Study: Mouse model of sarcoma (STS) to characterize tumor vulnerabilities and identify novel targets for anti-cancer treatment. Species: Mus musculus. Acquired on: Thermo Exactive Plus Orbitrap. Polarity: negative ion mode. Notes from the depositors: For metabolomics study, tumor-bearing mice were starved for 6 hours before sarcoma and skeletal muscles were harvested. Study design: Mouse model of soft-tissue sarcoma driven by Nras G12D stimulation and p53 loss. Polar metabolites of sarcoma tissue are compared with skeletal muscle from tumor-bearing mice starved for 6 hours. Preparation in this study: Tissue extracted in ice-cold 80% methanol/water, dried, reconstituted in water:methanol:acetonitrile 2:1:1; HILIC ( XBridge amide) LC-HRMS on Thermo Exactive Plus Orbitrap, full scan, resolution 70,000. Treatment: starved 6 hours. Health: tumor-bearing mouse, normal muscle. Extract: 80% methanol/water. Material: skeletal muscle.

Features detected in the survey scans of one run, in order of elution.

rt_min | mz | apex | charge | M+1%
1.55 | 291.125 | 1.0e5 | 2 | 29
1.55 | 434.237 | 6.1e4 | - | -
1.55 | 153.019 | 4.6e4 | - | -
1.55 | 335.169 | 2.9e4 | - | -
1.55 | 157.901 | 2.3e4 | - | -
1.55 | 263.075 | 1.6e4 | - | -
1.57 | 390.269 | 3.0e5 | 1 | 18
1.57 | 388.253 | 1.4e5 | - | -
1.57 | 249.153 | 1.4e5 | - | -
1.57 | 362.237 | 1.2e5 | 1 | 26
1.57 | 386.237 | 1.2e5 | 1 | 25
1.57 | 114.936 | 1.1e5 | - | -
1.57 | 148.906 | 7.7e4 | - | -
1.57 | 839.492 | 7.5e4 | 1 | 44
1.57 | 162.903 | 7.1e4 | - | -
1.57 | 164.900 | 4.6e4 | - | -
1.57 | 305.176 | 4.1e4 | - | -
1.57 | 249.059 | 2.2e4 | - | -
1.57 | 247.072 | 2.1e4 | - | -
1.57 | 213.041 | 1.6e4 | - | -
1.59 | 146.908 | 2.9e5 | - | -
1.59 | 120.901 | 2.6e5 | - | -
1.59 | 116.934 | 1.5e5 | - | -
1.59 | 791.491 | 9.4e4 | 1 | 39
1.59 | 815.490 | 6.2e4 | 1 | 59
1.59 | 249.032 | 5.4e4 | - | -
1.59 | 767.492 | 4.4e4 | - | -
1.59 | 253.181 | 3.7e4 | - | -
1.59 | 431.140 | 3.3e4 | - | -
1.59 | 122.898 | 2.7e4 | - | -
1.59 | 235.138 | 2.6e4 | - | -
1.59 | 213.023 | 2.2e4 | - | -
1.59 | 344.154 | 2.0e4 | - | -
1.59 | 111.020 | 1.6e4 | - | -
1.59 | 241.054 | 1.5e4 | - | -
1.59 | 153.992 | 1.1e4 | - | -
1.62 | 793.507 | 3.6e5 | 1 | 46
1.62 | 112.986 | 2.6e5 | - | -
1.62 | 277.145 | 1.5e5 | 1 | 16
1.62 | 178.880 | 9.3e4 | - | -
1.62 | 162.894 | 7.0e4 | - | -
1.62 | 160.897 | 6.8e4 | - | -
1.62 | 265.075 | 4.0e4 | - | -
1.62 | 213.012 | 3.6e4 | - | -
1.62 | 180.879 | 3.5e4 | - | -
1.62 | 279.996 | 3.5e4 | - | -
1.62 | 183.103 | 2.7e4 | - | -
1.62 | 164.891 | 2.6e4 | - | -
1.62 | 196.011 | 2.5e4 | - | -
1.62 | 193.090 | 2.2e4 | - | -
1.62 | 206.033 | 2.1e4 | - | -
1.62 | 135.945 | 1.7e4 | - | -
1.62 | 203.989 | 1.6e4 | - | -
1.62 | 217.018 | 1.4e4 | - | -
1.62 | 119.976 | 1.3e4 | - | -
1.62 | 153.023 | 1.2e4 | - | -
1.62 | 127.113 | 1.1e4 | - | -
1.62 | 267.091 | 1.0e4 | - | -
1.64 | 769.507 | 3.1e5 | 1 | 47
1.64 | 447.135 | 2.7e5 | 1 | 19
1.64 | 134.047 | 1.6e5 | - | -
1.64 | 461.249 | 1.1e5 | 2 | 50
1.64 | 185.028 | 9.2e4 | - | -
1.64 | 334.076 | 8.7e4 | - | -
1.64 | 462.257 | 8.6e4 | - | -
1.64 | 370.279 | 6.2e4 | - | -
1.64 | 142.020 | 4.5e4 | - | -
1.64 | 342.248 | 3.6e4 | - | -
1.64 | 475.265 | 2.4e4 | - | -
1.64 | 151.040 | 1.9e4 | - | -
1.64 | 301.052 | 1.3e4 | - | -
1.64 | 109.052 | 1.3e4 | - | -
1.66 | 239.129 | 2.2e5 | - | -
1.66 | 148.907 | 2.1e5 | - | -
1.66 | 137.024 | 9.0e4 | - | -
1.66 | 449.151 | 7.1e4 | - | -
1.66 | 283.243 | 6.1e4 | - | -
1.66 | 743.489 | 5.1e4 | 1 | 34
1.66 | 325.217 | 5.0e4 | - | -
1.66 | 154.064 | 4.3e4 | - | -
1.66 | 133.992 | 3.6e4 | - | -
1.66 | 103.957 | 3.4e4 | - | -
1.66 | 188.039 | 3.1e4 | - | -
1.66 | 125.024 | 2.3e4 | - | -
1.66 | 139.007 | 2.0e4 | - | -
1.66 | 126.031 | 1.5e4 | - | -
1.66 | 118.918 | 1.3e4 | - | -
1.69 | 275.202 | 3.0e5 | - | -
1.69 | 795.521 | 2.5e5 | 1 | 47
1.69 | 249.186 | 1.9e5 | - | -
1.69 | 343.228 | 1.8e5 | 1 | 28
1.69 | 345.243 | 1.8e5 | - | -
1.69 | 171.012 | 1.7e5 | - | -
1.69 | 237.149 | 1.7e5 | - | -
1.69 | 199.007 | 1.6e5 | - | -
1.69 | 254.982 | 1.3e5 | - | -
1.69 | 845.538 | 1.0e5 | 1 | 33
1.69 | 309.171 | 5.9e4 | - | -
1.69 | 223.134 | 5.1e4 | - | -
1.69 | 871.549 | 4.7e4 | - | -
1.69 | 157.087 | 4.6e4 | - | -
1.69 | 247.171 | 4.2e4 | - | -
1.69 | 323.260 | 2.7e4 | - | -
1.69 | 149.945 | 2.7e4 | - | -
1.69 | 260.096 | 2.7e4 | - | -
1.71 | 771.522 | 3.5e5 | 1 | 44
1.71 | 223.170 | 3.3e5 | 1 | 18
1.71 | 84.951 | 3.0e5 | - | -
1.71 | 197.155 | 2.4e5 | - | -
1.71 | 239.165 | 1.9e5 | - | -
1.71 | 241.181 | 1.7e5 | - | -
1.71 | 321.243 | 1.4e5 | - | -
1.71 | 355.264 | 1.4e5 | - | -
1.71 | 213.186 | 1.3e5 | - | -
1.71 | 221.155 | 1.2e5 | - | -
1.71 | 361.237 | 1.1e5 | - | -
1.71 | 239.202 | 1.0e5 | - | -
1.71 | 270.208 | 9.6e4 | - | -
1.71 | 317.212 | 9.2e4 | - | -
1.71 | 375.221 | 7.9e4 | - | -
1.71 | 559.306 | 7.1e4 | - | -
1.71 | 265.217 | 5.9e4 | - | -
1.71 | 291.196 | 5.4e4 | - | -
1.71 | 153.982 | 5.2e4 | - | -
1.71 | 147.946 | 5.2e4 | - | -
1.71 | 75.810 | 4.5e4 | - | -
1.71 | 250.145 | 4.0e4 | - | -
1.73 | 269.212 | 3.4e5 | 1 | 17
1.73 | 116.934 | 3.1e5 | - | -
1.73 | 337.237 | 2.1e5 | - | -
1.73 | 180.034 | 1.9e5 | - | -
1.73 | 185.155 | 1.7e5 | - | -
1.73 | 236.106 | 1.5e5 | - | -
1.73 | 557.289 | 1.5e5 | - | -
1.73 | 300.262 | 1.4e5 | - | -
1.73 | 209.118 | 1.3e5 | - | -
1.73 | 195.139 | 1.2e5 | - | -
1.73 | 537.488 | 1.1e5 | - | -
1.73 | 83.050 | 1.1e5 | - | -
1.73 | 235.170 | 1.1e5 | - | -
1.73 | 654.487 | 9.5e4 | - | -
1.73 | 533.288 | 9.4e4 | - | -
1.73 | 313.181 | 8.1e4 | - | -
1.73 | 529.256 | 7.2e4 | - | -
1.73 | 244.137 | 6.9e4 | - | -
1.73 | 377.236 | 6.9e4 | - | -
1.73 | 392.133 | 6.0e4 | - | -
1.73 | 301.122 | 5.4e4 | - | -
1.73 | 115.004 | 5.4e4 | - | -
1.73 | 155.071 | 2.1e4 | - | -
1.75 | 286.091 | 2.8e5 | 1 | 20
1.75 | 630.487 | 2.5e5 | 1 | 41
1.75 | 351.221 | 1.9e5 | - | -
1.75 | 511.473 | 1.8e5 | 1 | 46
1.75 | 535.473 | 1.1e5 | - | -
1.75 | 221.082 | 1.0e5 | - | -
1.75 | 315.139 | 9.5e4 | - | -
1.75 | 656.502 | 8.7e4 | - | -
1.75 | 91.022 | 6.6e4 | - | -
1.75 | 185.061 | 5.4e4 | - | -
1.75 | 420.250 | 5.1e4 | - | -
1.75 | 180.049 | 4.2e4 | - | -
1.75 | 193.087 | 1.8e4 | - | -
1.77 | 411.160 | 3.7e5 | 1 | 28
1.77 | 233.155 | 3.5e5 | - | -
1.77 | 166.979 | 3.0e5 | - | -
1.77 | 306.114 | 3.0e5 | 1 | 19
1.77 | 254.912 | 2.8e5 | - | -
1.77 | 511.305 | 2.5e5 | - | -
1.77 | 311.223 | 2.0e5 | - | -
1.77 | 167.108 | 1.9e5 | - | -
1.77 | 745.505 | 1.8e5 | 1 | 51
1.77 | 357.280 | 1.3e5 | - | -
1.77 | 256.910 | 1.3e5 | - | -
1.77 | 314.122 | 1.2e5 | - | -
1.77 | 149.097 | 1.1e5 | - | -
1.77 | 183.139 | 1.0e5 | - | -
1.77 | 210.107 | 8.9e4 | - | -
1.77 | 665.407 | 8.8e4 | - | -
1.77 | 313.079 | 8.7e4 | - | -
1.77 | 279.124 | 8.5e4 | - | -
1.77 | 189.129 | 7.5e4 | - | -
1.77 | 211.134 | 7.0e4 | - | -
1.77 | 363.252 | 7.0e4 | - | -
1.77 | 416.022 | 6.6e4 | - | -
1.77 | 473.291 | 5.8e4 | - | -
1.77 | 71.013 | 3.2e4 | - | -
1.77 | 129.019 | 2.9e4 | - | -
1.77 | 207.139 | 2.6e4 | - | -
1.77 | 71.012 | 2.3e4 | - | -
1.77 | 399.220 | 2.2e4 | - | -
1.79 | 641.407 | 3.5e5 | 1 | 46
1.79 | 404.187 | 3.1e5 | 1 | 24
1.79 | 134.007 | 2.9e5 | - | -
1.79 | 239.060 | 2.8e5 | - | -
1.79 | 483.273 | 2.8e5 | 1 | 27
1.79 | 146.966 | 2.4e5 | - | -
1.79 | 200.108 | 2.2e5 | - | -
1.79 | 211.076 | 1.9e5 | - | -
1.79 | 223.029 | 1.9e5 | - | -
